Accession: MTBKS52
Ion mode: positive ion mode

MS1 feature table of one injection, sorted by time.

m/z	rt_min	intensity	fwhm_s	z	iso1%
143.957	0.12	2.3e1	6	-	-
163.940	0.12	8.1e0	3	-	-
128.951	0.15	4.7e1	38	-	-
139.963	0.16	1.7e1	2	-	-
236.940	0.18	1.0e1	7	-	-
115.966	0.18	8.7e0	6	-	-
159.959	0.19	1.2e1	5	-	-
142.962	0.22	1.5e1	4	-	-
195.916	0.23	1.1e1	5	-	-
143.953	0.28	1.9e1	6	-	-
258.888	0.30	1.6e1	4	-	-
158.000	0.30	1.0e1	4	-	-
186.952	0.30	2.6e1	8	-	-
135.942	0.30	1.3e1	6	-	-
297.084	0.30	9.1e0	5	-	-
118.944	0.30	9.1e0	5	-	-
186.958	0.33	2.8e1	4	-	-
142.958	0.34	1.6e1	7	-	-
117.933	0.35	2.5e1	13	-	-
118.943	0.36	1.1e1	7	-	-
145.929	0.37	2.9e1	6	-	-
113.962	0.38	4.7e1	14	-	-
139.965	0.41	1.8e1	9	-	-
112.951	0.42	1.8e1	9	-	-
114.969	0.43	1.2e1	5	-	-
186.955	0.46	3.1e1	14	-	-
112.954	0.48	1.3e1	6	-	-
130.007	0.48	9.0e0	3	-	-
145.924	0.51	2.3e1	5	-	-
117.935	0.52	2.6e1	7	-	-
143.956	0.54	2.1e1	14	-	-
142.954	0.54	1.2e1	5	-	-
118.948	0.56	1.1e1	4	-	-
117.934	0.57	2.4e1	5	-	-
258.881	0.58	1.3e1	4	-	-
142.965	0.60	1.3e1	4	-	-
107.948	0.62	8.5e0	5	-	-
143.958	0.63	2.4e1	5	-	-
112.957	0.63	1.1e1	4	-	-
441.871	0.70	6.2e1	3	-	-
556.845	0.70	5.3e1	3	-	-
756.825	0.70	3.3e1	3	-	-
132.998	0.70	2.9e1	5	-	-
616.846	0.70	2.7e1	3	-	-
123.040	0.70	2.4e1	5	-	-
110.315	0.70	2.0e1	2	-	-
701.783	0.71	6.6e1	3	-	-
270.944	0.71	6.3e1	4	-	-
555.840	0.71	6.3e1	4	-	-
702.781	0.71	6.2e1	3	-	-
557.838	0.71	5.9e1	3	-	-
269.944	0.71	5.8e1	3	-	-
411.918	0.71	4.9e1	3	-	-
100.022	0.71	4.2e1	4	-	-
285.891	0.71	3.7e1	4	-	-
443.868	0.71	3.4e1	3	-	-
498.905	0.71	3.0e1	4	-	-
451.893	0.71	2.7e1	2	-	-
151.946	0.71	2.1e1	4	-	-
468.905	0.71	1.2e1	3	-	-
296.938	0.72	5.6e1	3	-	-
674.809	0.72	4.8e1	3	-	-
263.932	0.72	3.2e1	3	-	-
224.904	0.72	2.7e1	3	-	-
185.958	0.72	2.6e1	4	-	-
267.924	0.72	2.1e1	3	-	-
885.778	0.72	1.3e1	3	-	-
942.768	0.72	1.0e1	3	-	-
145.939	0.73	1.9e1	3	-	-
314.954	0.73	1.0e1	3	-	-
105.962	0.74	1.5e1	4	-	-
1039.505	0.77	5.8e1	3	-	-
1366.359	0.77	5.1e1	3	-	-
276.864	0.77	5.0e1	3	-	-
1006.507	0.78	6.7e1	3	-	-
1217.394	0.78	6.2e1	3	-	-
1041.486	0.79	6.1e1	2	-	-
1290.357	0.79	4.9e1	2	1	90
1144.401	0.79	4.1e1	3	-	-
210.880	0.79	6.2e1	2	-	-
1010.475	0.79	5.1e1	2	-	-
1073.493	0.79	3.1e1	3	-	-
131.052	0.85	5.1e1	3	-	-
149.061	0.86	6.6e1	4	-	-
177.058	0.86	3.2e1	4	-	-
118.083	0.86	2.3e1	4	-	-
322.963	0.86	1.9e1	2	-	-
166.910	0.89	1.9e1	4	-	-
161.089	0.92	6.4e1	3	-	-
111.043	0.92	5.6e1	2	-	-
129.051	0.92	4.0e1	3	-	-
712.689	0.94	5.0e1	3	-	-
115.038	0.94	4.1e1	4	-	-
261.038	0.95	6.1e1	4	-	-
1080.258	0.95	4.9e1	4	-	-
867.771	0.95	4.3e1	3	-	-
189.037	0.95	3.6e1	5	-	-
886.232	0.95	2.2e1	4	-	-
784.201	0.95	2.1e1	4	-	-
558.079	0.96	6.7e1	3	-	-
279.041	0.96	6.2e1	3	-	-
696.211	0.96	5.7e1	4	2	59
106.050	0.96	1.8e1	6	-	-
146.090	0.96	4.4e1	2	-	-
797.123	0.97	5.8e1	3	-	-
354.099	0.97	3.3e1	3	-	-
839.130	0.97	2.9e1	4	-	-
838.130	0.98	2.1e1	4	-	-
265.012	0.99	6.0e1	5	-	-
247.040	0.99	3.9e1	3	-	-
836.131	0.99	3.7e1	4	-	-
805.157	0.99	3.3e1	7	-	-
500.114	0.99	1.1e1	5	-	-
130.086	1.00	4.0e1	6	-	-
397.040	1.00	2.8e1	4	-	-
486.053	1.00	2.4e1	3	-	-
495.003	1.01	4.3e1	4	-	-
806.180	1.01	1.3e1	2	-	-
460.200	1.01	5.4e1	3	-	-
433.016	1.02	2.6e1	4	-	-
205.949	1.02	2.0e1	5	-	-
405.965	1.02	1.1e1	5	-	-
275.991	1.04	4.3e1	5	-	-
603.066	1.05	1.5e1	5	-	-
113.963	1.06	1.8e1	6	-	-
141.950	1.07	1.1e1	3	-	-
115.037	1.08	2.3e1	18	-	-
335.974	1.08	1.1e1	4	-	-
315.913	1.09	1.3e1	4	-	-
157.010	1.10	2.4e1	7	-	-
334.967	1.10	2.2e1	8	-	-
543.122	1.11	4.5e1	4	-	-
149.059	1.11	1.0e1	2	-	-
323.963	1.11	8.7e0	4	-	-
451.045	1.12	2.3e1	6	-	-
145.044	1.12	1.2e1	4	-	-
185.003	1.12	2.4e1	5	-	-
363.000	1.13	3.5e1	5	-	-
143.953	1.13	9.0e0	4	-	-
157.013	1.14	2.7e1	4	-	-
205.949	1.14	2.1e1	4	-	-
138.051	1.14	1.1e1	8	-	-
490.168	1.15	1.2e1	6	-	-
189.041	1.17	1.7e1	5	-	-
276.116	1.18	6.0e1	6	-	-
141.960	1.18	3.2e1	4	-	-
101.023	1.21	1.4e1	4	-	-
202.948	1.21	1.0e1	5	-	-
158.959	1.22	3.4e1	4	-	-
277.102	1.23	3.0e1	4	-	-
275.993	1.23	3.3e1	4	-	-
114.970	1.24	1.4e1	4	-	-
247.045	1.25	2.1e1	5	-	-
259.952	1.25	1.2e1	4	-	-
396.036	1.26	2.4e1	4	-	-
143.030	1.27	1.4e1	5	-	-
169.982	1.27	1.2e1	2	-	-
189.036	1.29	2.7e1	4	-	-
129.014	1.29	1.4e1	4	-	-
219.087	1.30	3.1e1	4	-	-
101.024	1.30	1.7e1	6	-	-
405.983	1.30	1.5e1	4	-	-
145.963	1.30	1.4e1	5	-	-
133.051	1.30	1.2e1	3	-	-
263.013	1.31	4.4e1	7	-	-
136.061	1.31	4.1e1	3	-	-
386.013	1.32	2.2e1	3	-	-
104.107	1.34	2.4e1	6	-	-
130.965	1.34	2.3e1	14	-	-
149.948	1.34	8.8e0	4	-	-
115.034	1.34	2.1e1	3	-	-
186.017	1.35	9.1e0	4	-	-
141.014	1.36	2.3e1	5	-	-
261.048	1.36	1.6e1	4	-	-
125.022	1.37	2.1e1	4	-	-
157.006	1.38	2.4e1	5	-	-
222.060	1.38	1.9e1	6	-	-
133.031	1.42	6.8e1	5	-	-
104.052	1.42	3.0e1	5	-	-
141.957	1.43	5.1e1	17	-	-
104.050	1.44	2.3e1	5	-	-
461.973	1.47	6.3e1	3	-	-
464.982	1.47	2.8e1	3	-	-
601.067	1.47	1.6e1	3	-	-
443.965	1.48	2.4e1	5	-	-
244.987	1.48	2.1e1	4	-	-
104.104	1.48	1.6e1	7	-	-
223.055	1.48	1.4e1	4	-	-
170.017	1.49	2.3e1	4	-	-
323.080	1.49	1.9e1	6	-	-
123.054	1.49	1.1e1	7	-	-
683.917	1.50	1.9e1	4	-	-
445.972	1.50	1.7e1	4	-	-
338.581	1.50	1.2e1	4	-	-
673.171	1.51	5.7e1	4	-	-
130.047	1.51	3.2e1	11	-	-
451.982	1.51	3.0e1	6	-	-
643.166	1.51	2.8e1	7	-	-
568.138	1.51	2.7e1	5	-	-
187.104	1.51	1.3e1	3	-	-
